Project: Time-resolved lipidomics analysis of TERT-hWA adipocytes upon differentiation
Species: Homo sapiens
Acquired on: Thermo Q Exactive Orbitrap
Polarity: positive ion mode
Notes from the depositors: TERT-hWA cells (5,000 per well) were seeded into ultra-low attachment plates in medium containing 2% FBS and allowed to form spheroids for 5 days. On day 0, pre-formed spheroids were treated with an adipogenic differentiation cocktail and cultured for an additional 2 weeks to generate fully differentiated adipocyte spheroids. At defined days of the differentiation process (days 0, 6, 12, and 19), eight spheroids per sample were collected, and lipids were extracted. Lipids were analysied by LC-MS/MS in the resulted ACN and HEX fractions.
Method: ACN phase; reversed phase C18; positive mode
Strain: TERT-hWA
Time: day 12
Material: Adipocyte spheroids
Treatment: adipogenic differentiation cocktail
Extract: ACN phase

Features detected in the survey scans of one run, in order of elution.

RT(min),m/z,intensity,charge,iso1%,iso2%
28.99,524.3961,5.8e4,-,-,-
28.99,363.3109,5.3e4,-,-,-
28.99,278.1602,5.2e4,-,-,-
29.04,414.3134,1.5e5,-,-,-
29.04,450.3584,1.4e5,-,-,-
29.04,453.3986,1.0e5,-,-,-
29.04,399.2498,7.9e4,-,-,-
29.04,283.1755,7.7e4,-,-,-
29.04,316.2122,6.6e4,-,-,-
29.04,311.2949,6.3e4,-,-,-
29.08,479.3936,1.2e5,-,-,-
29.08,257.1749,6.6e4,-,-,-
29.08,307.1897,5.7e4,-,-,-
29.08,292.1758,5.6e4,-,-,-
29.13,344.2280,1.2e5,-,-,-
29.13,427.8472,8.2e4,-,-,-
29.13,285.1693,7.5e4,-,-,-
29.13,416.3742,6.2e4,-,-,-
29.17,357.9194,8.1e4,-,-,-
29.17,252.0507,7.4e4,-,-,-
29.22,291.1568,6.0e4,-,-,-
29.22,284.3315,5.8e4,-,-,-
29.22,360.2016,4.7e4,-,-,-
29.26,386.1518,1.4e5,-,-,-
29.26,270.2795,1.1e5,-,-,-
29.26,331.2236,9.8e4,-,-,-
29.26,286.2017,6.9e4,-,-,-
29.26,272.2225,5.9e4,-,-,-
29.26,536.8036,5.6e4,-,-,-
29.30,317.3054,9.1e4,-,-,-
29.30,306.1914,8.3e4,-,-,-
29.30,310.2006,5.9e4,-,-,-
29.30,353.2301,5.9e4,-,-,-
29.30,405.2640,5.4e4,-,-,-
29.30,688.2010,5.2e4,-,-,-
29.35,351.3304,9.6e4,-,-,-
29.35,832.2419,7.3e4,-,-,-
29.35,276.2619,5.7e4,-,-,-
29.35,688.5218,5.0e4,-,-,-
29.39,268.2122,1.2e5,-,-,-
29.39,309.1313,1.0e5,-,-,-
29.39,276.2174,7.0e4,-,-,-
29.39,279.1942,5.7e4,-,-,-
29.39,391.3113,4.8e4,-,-,-
29.44,339.1419,1.4e5,-,-,-
29.44,324.2749,1.4e5,-,-,-
29.44,352.2482,1.3e5,-,-,-
29.44,470.2465,9.5e4,-,-,-
29.44,283.1903,9.1e4,-,-,-
29.44,389.3465,8.0e4,-,-,-
29.44,307.1521,5.7e4,-,-,-
29.48,480.1586,7.7e4,-,-,-
29.48,268.1992,6.3e4,-,-,-
29.48,336.2383,6.2e4,-,-,-
29.48,332.8403,5.7e4,-,-,-
29.48,341.2673,5.1e4,-,-,-
29.48,280.1756,4.9e4,-,-,-
29.48,297.2054,4.7e4,-,-,-
29.48,285.2063,4.6e4,-,-,-
29.52,372.0664,6.5e4,-,-,-
29.52,439.8725,5.9e4,-,-,-
29.57,284.2668,9.6e4,-,-,-
29.57,289.1776,6.2e4,-,-,-
29.57,389.1123,5.4e4,-,-,-
29.61,463.1318,7.3e4,-,-,-
29.61,351.1783,6.9e4,-,-,-
29.61,281.1000,5.3e4,-,-,-
29.70,352.3062,1.4e5,-,-,-
29.70,268.1757,8.5e4,-,-,-
29.70,332.8973,7.1e4,-,-,-
29.70,429.3194,5.0e4,-,-,-
29.70,256.1623,4.8e4,-,-,-
29.74,495.8345,6.5e4,-,-,-
29.74,273.1390,5.9e4,-,-,-
29.74,257.2114,5.3e4,-,-,-
29.74,688.5216,5.2e4,-,-,-
29.74,304.2124,4.9e4,-,-,-
29.74,307.1893,4.8e4,-,-,-
29.79,251.2006,1.3e5,-,-,-
29.79,702.5372,7.0e4,-,-,-
29.79,538.8005,6.1e4,-,-,-
29.79,269.0746,6.0e4,-,-,-
29.79,286.1653,5.8e4,-,-,-
29.83,644.4954,1.2e5,-,-,-
29.83,310.2005,6.0e4,-,-,-
29.83,387.1363,5.8e4,-,-,-
29.83,477.9059,5.2e4,-,-,-
29.88,256.1758,9.0e4,-,-,-
29.88,585.4769,5.4e4,-,-,-
29.88,391.3111,4.8e4,-,-,-
29.92,251.1263,1.5e5,-,-,-
29.92,554.1767,1.2e5,-,-,-
29.92,253.2164,8.8e4,-,-,-
29.92,290.9526,5.5e4,-,-,-
29.92,568.3255,5.1e4,-,-,-
29.96,658.5110,1.3e5,-,-,-
29.96,281.1364,1.0e5,-,-,-
29.96,498.4007,6.5e4,-,-,-
29.96,524.8347,6.1e4,-,-,-
29.96,563.8222,5.3e4,-,-,-
29.96,274.1716,5.1e4,-,-,-
29.96,405.2640,4.8e4,-,-,-
30.01,378.2128,1.4e5,-,-,-
30.01,260.1941,8.8e4,-,-,-
30.01,284.3315,6.1e4,-,-,-
30.05,274.1886,8.3e4,-,-,-
30.05,268.1992,6.4e4,-,-,-
30.05,341.2672,5.6e4,-,-,-
30.05,374.0634,5.2e4,-,-,-
30.10,465.3777,8.1e4,-,-,-
30.10,334.2953,5.3e4,-,-,-
30.14,383.1688,8.5e4,-,-,-
30.14,470.8125,7.3e4,-,-,-
30.14,555.4664,6.3e4,-,-,-
30.14,325.2925,4.9e4,-,-,-
30.23,301.9884,7.1e4,-,-,-
30.27,468.8729,5.7e4,-,-,-
30.32,388.8594,6.1e4,-,-,-
30.32,322.2956,6.0e4,-,-,-
30.32,311.2947,5.9e4,-,-,-
30.32,258.2069,4.4e4,-,-,-
30.36,288.1808,1.3e5,-,-,-
30.36,478.1789,9.1e4,-,-,-
30.36,738.8258,6.5e4,-,-,-
30.36,493.8946,6.2e4,-,-,-
30.36,357.2038,5.9e4,-,-,-
30.40,368.2924,7.8e4,-,-,-
30.40,295.1900,7.0e4,-,-,-
30.45,380.2285,6.3e4,-,-,-
30.45,774.2742,6.3e4,-,-,-
30.45,748.8555,5.9e4,-,-,-
30.45,300.1139,5.2e4,-,-,-
30.49,280.1756,5.3e4,-,-,-
30.54,394.3017,1.1e5,-,-,-
30.54,568.3254,5.1e4,-,-,-
30.54,344.0351,4.8e4,-,-,-
30.58,429.2617,1.4e5,-,-,-
30.58,750.7945,9.4e4,-,-,-
30.58,291.1570,7.1e4,-,-,-
30.58,665.4610,7.1e4,-,-,-
30.58,626.2125,6.5e4,-,-,-
30.58,672.5266,6.3e4,-,-,-
30.58,295.9427,4.6e4,-,-,-
30.67,378.3214,4.8e4,-,-,-
30.71,369.8882,1.6e5,-,-,-
30.71,420.2601,7.4e4,-,-,-
30.71,300.2538,5.2e4,-,-,-
30.71,290.2774,4.9e4,-,-,-
30.71,405.2644,4.8e4,-,-,-
30.71,279.1434,4.8e4,-,-,-
30.76,274.8817,1.2e5,-,-,-
30.76,513.3718,7.4e4,-,-,-
30.76,276.1446,6.1e4,-,-,-
30.80,425.9070,7.4e4,-,-,-
30.80,371.1015,6.0e4,-,-,-
30.84,338.2691,1.4e5,-,-,-
30.84,306.9435,1.3e5,-,-,-
30.84,628.1941,7.1e4,-,-,-
30.84,355.1734,6.6e4,-,-,-
30.84,305.1722,5.7e4,-,-,-
30.84,429.3195,5.6e4,-,-,-
30.84,408.3325,5.5e4,-,-,-
30.84,353.2302,5.4e4,-,-,-
30.84,334.2953,5.4e4,-,-,-
30.89,388.2547,8.4e4,-,-,-
30.89,341.9300,8.3e4,-,-,-
30.89,585.4501,7.3e4,-,-,-
30.89,305.2454,7.2e4,-,-,-
30.89,462.1472,7.1e4,-,-,-
30.89,468.8728,5.2e4,-,-,-
30.89,306.2427,5.2e4,-,-,-
30.93,293.1963,1.0e5,-,-,-
30.93,557.4461,8.2e4,-,-,-
30.93,290.9527,5.7e4,-,-,-
30.93,322.2955,5.2e4,-,-,-
30.93,538.8005,5.2e4,-,-,-
30.93,330.1913,4.8e4,-,-,-
30.98,497.4251,8.7e4,-,-,-
30.98,400.8848,7.0e4,-,-,-
30.98,297.2057,6.5e4,-,-,-
30.98,267.2686,5.9e4,-,-,-
30.98,391.3111,4.7e4,-,-,-
31.02,295.1519,1.3e5,-,-,-
31.02,374.3270,6.4e4,-,-,-
31.02,387.1362,5.5e4,-,-,-
31.02,257.2114,5.5e4,-,-,-
31.02,410.9405,5.4e4,-,-,-
31.02,269.0746,5.3e4,-,-,-
31.02,476.4192,4.8e4,-,-,-
31.06,346.0320,7.1e4,-,-,-
31.06,291.1569,5.7e4,-,-,-
31.06,330.2641,5.5e4,-,-,-
31.06,272.2588,5.0e4,-,-,-
31.11,402.3581,6.5e4,-,-,-
31.11,307.1521,5.6e4,-,-,-
31.11,268.1991,5.5e4,-,-,-
31.15,271.1532,1.0e5,-,-,-
31.15,278.2694,8.4e4,-,-,-
31.15,416.3742,6.2e4,-,-,-
31.15,439.8725,5.5e4,-,-,-
